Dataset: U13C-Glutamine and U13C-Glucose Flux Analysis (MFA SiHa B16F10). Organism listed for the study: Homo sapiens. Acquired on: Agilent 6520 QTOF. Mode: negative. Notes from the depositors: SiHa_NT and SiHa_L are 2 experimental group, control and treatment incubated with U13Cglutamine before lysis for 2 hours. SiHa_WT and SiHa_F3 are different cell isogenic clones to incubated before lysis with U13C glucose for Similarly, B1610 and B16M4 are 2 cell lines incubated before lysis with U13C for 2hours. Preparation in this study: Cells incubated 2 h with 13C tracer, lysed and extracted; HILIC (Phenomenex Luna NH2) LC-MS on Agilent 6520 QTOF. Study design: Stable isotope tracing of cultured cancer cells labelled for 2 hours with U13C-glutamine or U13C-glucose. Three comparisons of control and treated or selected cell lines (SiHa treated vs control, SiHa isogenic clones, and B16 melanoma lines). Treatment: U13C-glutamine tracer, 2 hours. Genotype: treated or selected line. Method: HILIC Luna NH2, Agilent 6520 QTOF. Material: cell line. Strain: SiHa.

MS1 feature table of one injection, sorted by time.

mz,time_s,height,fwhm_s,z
339.032,652,1.1e3,26,-
290.064,652,9.9e2,37,-
263.006,654,1.5e3,19,-
280.135,654,2.2e3,14,-
276.047,654,1.1e3,7,-
211.069,655,1.5e3,18,-
352.857,655,1.3e3,6,-
253.021,656,1.8e3,61,-
239.004,657,2.1e3,11,-
196.072,657,1.4e3,26,-
334.993,657,1.0e3,15,-
318.148,658,1.2e3,70,-
196.993,658,1.2e3,43,-
329.097,658,1.0e3,11,-
336.903,659,3.1e3,165,-
186.973,659,1.2e3,35,-
258.920,660,2.2e3,22,-
272.117,661,2.1e3,8,-
288.069,661,1.4e3,67,-
173.076,661,1.0e3,32,-
280.133,662,2.1e3,6,-
310.901,663,1.9e3,62,-
291.099,663,1.1e3,31,-
233.924,664,2.0e3,55,-
274.123,664,1.7e3,6,-
275.107,665,1.8e3,16,-
198.958,666,1.0e3,14,-
176.927,667,1.2e3,7,-
347.095,667,1.0e3,17,-
215.033,667,1.0e3,17,-
352.855,667,9.9e2,12,-
288.910,668,1.5e3,37,-
155.060,669,1.4e3,9,-
339.034,669,1.2e3,15,-
234.923,673,1.8e3,39,-
274.126,675,2.0e3,24,-
434.862,677,1.0e3,8,-
314.874,678,1.5e3,40,-
285.047,678,1.3e3,23,-
443.135,680,1.2e3,15,-
318.146,680,1.0e3,26,-
354.861,681,9.8e2,10,-
276.939,682,2.1e3,10,-
177.037,682,2.0e3,20,-
304.063,682,1.1e3,13,-
192.069,683,1.8e3,48,-
275.106,683,1.5e3,14,-
331.266,683,1.1e3,29,-
98.952,684,1.7e3,45,-
374.892,684,1.2e3,28,-
202.054,684,1.1e3,28,-
134.973,685,1.4e3,39,-
310.904,685,1.3e3,12,-
358.943,686,1.8e3,7,-
256.914,686,1.2e3,7,-
174.061,687,1.4e3,7,-
216.921,687,1.1e3,37,-
254.906,688,2.5e3,49,-
374.882,688,9.9e2,5,-
352.861,689,1.4e3,14,-
434.856,689,1.2e3,20,-
152.938,689,1.0e3,50,-
396.871,689,1.0e3,20,-
354.861,689,9.9e2,23,-
358.889,690,1.9e3,17,-
228.932,690,1.9e3,27,-
122.968,690,1.7e3,24,-
456.837,690,1.2e3,19,-
440.883,690,1.2e3,10,-
294.902,691,2.8e3,29,-
334.894,691,1.4e3,29,-
316.882,691,1.4e3,30,-
400.868,691,1.1e3,20,-
339.039,691,1.1e3,17,-
314.927,695,2.0e3,34,-
310.912,695,1.2e3,13,-
406.160,695,9.9e2,18,-
258.926,696,1.2e3,15,-
398.878,698,1.0e3,23,-
352.860,699,1.2e3,108,-
222.930,699,1.0e3,10,-
414.882,701,1.2e3,56,-
334.899,701,1.1e3,12,-
376.896,703,1.2e3,20,-
359.944,703,1.0e3,22,-
164.975,705,1.7e3,33,-
286.910,705,1.2e3,26,-
540.847,705,1.2e3,9,-
256.956,705,1.2e3,18,-
434.943,706,1.2e3,17,-
418.916,707,2.6e3,14,-
257.046,707,2.6e3,110,-
165.040,709,2.0e3,37,-
302.952,710,1.2e3,13,-
518.854,710,1.1e3,13,-
306.028,711,1.7e3,32,-
544.912,711,1.1e3,15,-
436.866,712,2.0e3,64,-
443.131,712,1.7e3,41,-
464.898,712,1.4e3,16,-
325.026,712,1.3e3,53,-
334.133,712,1.3e3,10,-
374.892,712,1.1e3,13,-
500.902,713,1.5e3,25,-
211.073,713,1.3e3,19,-
578.831,713,1.2e3,11,-
418.910,714,2.3e3,7,-
496.834,714,1.3e3,7,-
330.994,714,1.2e3,38,-
518.863,715,1.5e3,18,-
522.928,716,2.4e3,55,-
422.992,716,2.3e3,47,-
146.028,716,2.3e3,91,-
504.994,716,1.6e3,36,-
249.036,716,1.4e3,58,-
330.997,716,1.0e3,27,-
388.028,717,1.4e3,37,-
532.981,717,1.2e3,17,-
257.049,718,2.2e3,10,-
233.923,718,1.1e3,18,-
418.914,720,2.4e3,14,-
258.929,720,1.3e3,16,-
178.980,720,1.1e3,13,-
380.926,721,1.6e3,12,-
143.022,721,1.5e3,69,-
235.181,721,1.2e3,52,-
600.838,721,1.1e3,12,-
396.873,721,1.0e3,8,-
336.959,722,2.3e3,111,-
509.016,722,1.7e3,43,-
551.031,722,1.5e3,30,-
215.034,722,1.4e3,34,-
599.241,722,1.0e3,6,-
358.890,723,2.7e3,8,-
211.078,723,1.4e3,36,-
544.913,723,1.1e3,11,-
259.112,724,1.3e3,24,-
233.926,724,1.2e3,14,-
411.990,724,1.2e3,49,-
384.951,725,1.0e3,23,-
247.984,725,9.9e2,78,-
442.137,726,1.4e3,31,-
339.045,726,1.4e3,40,-
532.986,727,1.6e3,11,-
99.007,727,1.5e3,94,-
574.991,728,1.6e3,39,-
462.917,728,1.5e3,32,-
600.828,728,1.0e3,6,-
362.971,729,2.5e3,54,-
967.000,730,1.4e3,138,-
540.850,730,1.0e3,19,-
450.979,731,2.4e3,53,-
418.919,731,2.2e3,5,-
177.985,731,1.7e3,117,-
329.989,731,1.3e3,29,-
277.101,731,1.0e3,11,-
258.985,732,3.1e3,84,-
337.110,732,1.2e3,38,-
286.911,732,1.1e3,49,-
234.920,732,1.1e3,8,-
578.828,733,1.0e3,25,-
380.930,734,1.4e3,12,-
544.905,734,1.1e3,13,-
516.947,735,9.8e2,36,-
518.859,736,1.0e3,18,-
178.982,737,1.5e3,121,-
202.054,737,1.0e3,86,-
352.945,738,2.6e3,81,-
540.848,738,1.3e3,5,-
285.045,738,1.1e3,33,-
600.827,738,1.0e3,22,-
604.909,738,1.0e3,17,-
418.913,739,2.2e3,35,-
164.975,739,1.5e3,15,-
275.102,739,1.0e3,15,-
255.107,740,2.7e3,47,-
434.947,740,2.0e3,62,-
234.925,740,1.2e3,34,-
195.082,741,1.8e3,27,-
308.099,741,1.3e3,33,-
277.096,741,1.1e3,7,-
358.890,742,2.6e3,6,-
352.942,743,3.0e3,8,-
380.925,743,1.5e3,20,-
532.980,743,1.5e3,20,-
285.102,744,1.9e3,12,-
464.900,744,1.3e3,18,-
233.924,744,1.3e3,59,-
291.103,744,9.8e2,16,-
131.083,745,1.9e3,45,-
247.039,746,2.3e3,4,-
211.077,747,1.1e3,31,-
180.954,748,1.1e3,26,-
518.850,748,1.0e3,10,-
359.940,748,9.9e2,9,-
462.921,749,1.5e3,8,-
329.986,749,1.1e3,36,-
464.889,750,1.1e3,6,-
436.869,751,1.2e3,10,-
285.099,752,2.0e3,19,-
208.070,752,1.2e3,12,-
314.933,753,1.6e3,13,-
258.925,753,1.2e3,6,-
556.798,754,1.1e3,14,-
94.981,755,2.2e3,129,-
180.956,756,1.4e3,7,-
298.923,757,1.1e3,37,-
331.267,758,1.3e3,91,-
183.005,759,1.2e3,47,-
594.784,759,1.0e3,76,-
310.925,760,1.7e3,36,-
180.952,761,1.2e3,19,-
406.158,761,1.0e3,17,-
376.902,762,1.1e3,11,-
398.879,762,1.1e3,47,-
440.943,763,2.1e3,15,-
440.882,763,2.0e3,18,-
253.020,763,1.3e3,8,-
287.051,767,1.2e3,15,-
270.940,768,3.1e3,72,-
234.923,768,1.2e3,21,-
328.892,768,1.0e3,35,-
382.853,768,1.0e3,11,-
157.123,769,1.2e3,31,-
247.040,770,2.2e3,17,-
238.958,770,1.4e3,59,-
336.955,771,1.7e3,8,-
534.811,771,1.1e3,55,-
310.928,772,1.8e3,5,-
192.070,772,1.5e3,100,-
255.105,772,1.5e3,23,-
162.962,772,1.1e3,5,-
358.888,773,2.0e3,30,-
344.869,773,1.1e3,58,-
418.909,774,1.3e3,18,-
380.921,774,1.1e3,7,-
376.902,774,1.1e3,6,-
263.008,775,2.2e3,41,-
180.955,775,1.1e3,10,-
456.838,776,1.2e3,50,-
354.861,776,1.0e3,41,-
256.915,777,1.2e3,10,-
298.922,777,1.0e3,35,-
164.972,778,1.6e3,50,-
186.974,779,9.8e2,33,-
248.974,780,2.4e3,50,-
436.863,780,1.3e3,19,-
374.889,780,1.0e3,11,-
258.987,781,2.3e3,8,-
276.888,781,1.1e3,37,-
258.984,782,2.1e3,23,-
258.926,782,1.3e3,27,-
174.059,783,1.8e3,205,-
275.106,783,1.3e3,84,-
180.951,783,1.2e3,13,-
255.962,783,1.0e3,13,-
176.929,784,2.2e3,143,-
310.913,784,1.2e3,11,-
322.886,784,1.2e3,44,-
406.161,784,1.1e3,34,-
400.868,785,2.5e3,51,-
255.233,785,1.5e3,9,-
258.924,786,1.6e3,40,-
157.124,786,1.3e3,22,-
440.875,786,1.2e3,21,-
336.904,787,2.2e3,17,-
316.887,787,1.5e3,7,-
238.957,788,1.6e3,21,-
428.847,789,1.2e3,27,-
291.099,789,1.1e3,34,-
230.927,790,1.6e3,40,-
234.928,790,1.3e3,14,-
283.268,790,1.3e3,7,-
222.928,791,1.5e3,55,-
261.127,791,1.1e3,47,-
334.896,792,3.2e3,55,-
98.953,792,2.6e3,36,-
134.974,792,2.1e3,56,-
434.856,792,1.4e3,48,-
158.951,792,1.2e3,32,-
254.907,794,2.3e3,92,-
256.916,794,1.4e3,7,-
208.072,795,1.7e3,55,-
283.266,795,1.5e3,39,-
234.924,795,1.1e3,15,-
258.927,795,1.1e3,6,-
216.922,796,1.6e3,54,-
138.944,797,2.4e3,52,-
285.099,797,2.1e3,124,-
316.885,797,1.1e3,6,-
325.027,797,1.0e3,18,-
247.043,798,2.4e3,14,-
253.022,799,1.9e3,40,1
233.048,799,1.8e3,43,-
255.234,799,1.8e3,55,-
314.929,799,1.5e3,17,-
233.926,799,1.3e3,14,-
198.912,799,1.2e3,19,-
310.912,799,1.1e3,10,-
162.963,799,1.1e3,28,-
195.084,800,1.0e3,8,-
416.268,800,1.0e3,61,-
248.975,802,2.2e3,7,-
249.038,802,1.2e3,22,-
331.270,802,9.9e2,13,-
247.046,803,1.9e3,10,-
285.048,803,1.4e3,40,-
157.124,803,1.1e3,19,-
1001.920,804,1.6e3,76,1
405.932,804,1.2e3,12,-
248.974,805,2.3e3,31,-
369.956,805,1.3e3,15,-
258.987,805,1.1e3,5,-
365.943,806,1.4e3,12,-
233.051,806,1.3e3,5,-
275.109,806,1.1e3,19,-
196.998,806,1.1e3,21,-
227.103,807,1.3e3,22,-
155.014,808,2.0e3,19,-
148.053,808,1.7e3,4,-
299.970,808,1.6e3,13,-
194.007,809,2.7e3,18,-
263.992,809,2.3e3,17,-
339.042,809,1.1e3,7,-
806.989,810,1.3e3,118,-
353.979,810,1.0e3,8,-
198.020,811,2.1e3,22,-
255.046,811,1.9e3,6,-
276.000,811,1.8e3,15,-
327.981,811,1.7e3,18,-
208.068,811,1.1e3,19,-
156.021,812,2.7e3,18,-
157.024,812,2.2e3,22,-
240.032,812,1.7e3,19,-
236.017,813,2.2e3,20,-
271.983,813,1.7e3,17,-
214.036,813,1.3e3,17,-
218.049,813,1.1e3,10,-
289.061,814,2.8e3,28,-
309.034,814,2.4e3,11,-
311.039,814,1.0e3,12,-
331.015,815,2.9e3,15,-
352.052,815,1.6e3,20,-
339.045,815,1.4e3,7,-
390.042,815,1.1e3,14,-
117.012,815,1.0e3,13,-
313.046,816,3.1e3,16,-
290.060,816,2.5e3,15,-
505.066,816,1.5e3,14,-
88.043,817,1.9e3,22,-
504.067,817,1.3e3,11,-
446.085,817,1.2e3,14,-
228.050,818,2.1e3,24,-
509.080,818,1.5e3,15,-
331.070,818,1.5e3,21,-
71.017,818,1.2e3,17,-
294.076,818,1.2e3,16,-
706.003,818,1.2e3,8,-
349.046,819,3.0e3,22,-
326.061,819,2.4e3,19,-
307.086,819,2.2e3,16,-
348.043,819,2.0e3,14,-
114.022,819,1.6e3,20,-
91.053,819,1.5e3,19,-
74.026,819,1.2e3,17,-
502.116,819,1.2e3,11,-
465.117,819,1.0e3,8,-
519.083,820,2.4e3,21,1
524.097,820,1.8e3,13,-
118.033,821,1.7e3,19,-
317.076,821,1.4e3,6,-
341.081,821,1.3e3,6,-
545.076,821,1.1e3,18,-
236.013,821,1.1e3,8,-
353.054,822,1.1e3,16,-
255.048,823,2.8e3,18,-
303.073,823,2.6e3,20,-
273.994,823,2.3e3,24,-
309.093,823,2.3e3,20,-
347.022,823,1.7e3,15,-
497.100,823,1.5e3,16,-
518.085,823,1.1e3,15,-
523.095,824,2.2e3,17,-
705.994,824,1.5e3,16,-
522.090,825,1.4e3,18,-
157.125,825,1.1e3,6,-
152.064,826,1.7e3,20,-
363.065,826,1.3e3,23,-
360.050,826,1.1e3,18,-
347.013,827,1.9e3,21,-
366.067,827,1.6e3,17,-
546.079,827,1.1e3,18,-
367.072,828,3.1e3,21,1
543.127,828,1.9e3,16,-
341.087,828,1.8e3,9,-
285.999,828,1.8e3,36,-
368.992,828,1.3e3,21,-
560.095,829,2.6e3,19,1
362.056,829,2.5e3,21,-
555.079,829,2.2e3,15,-
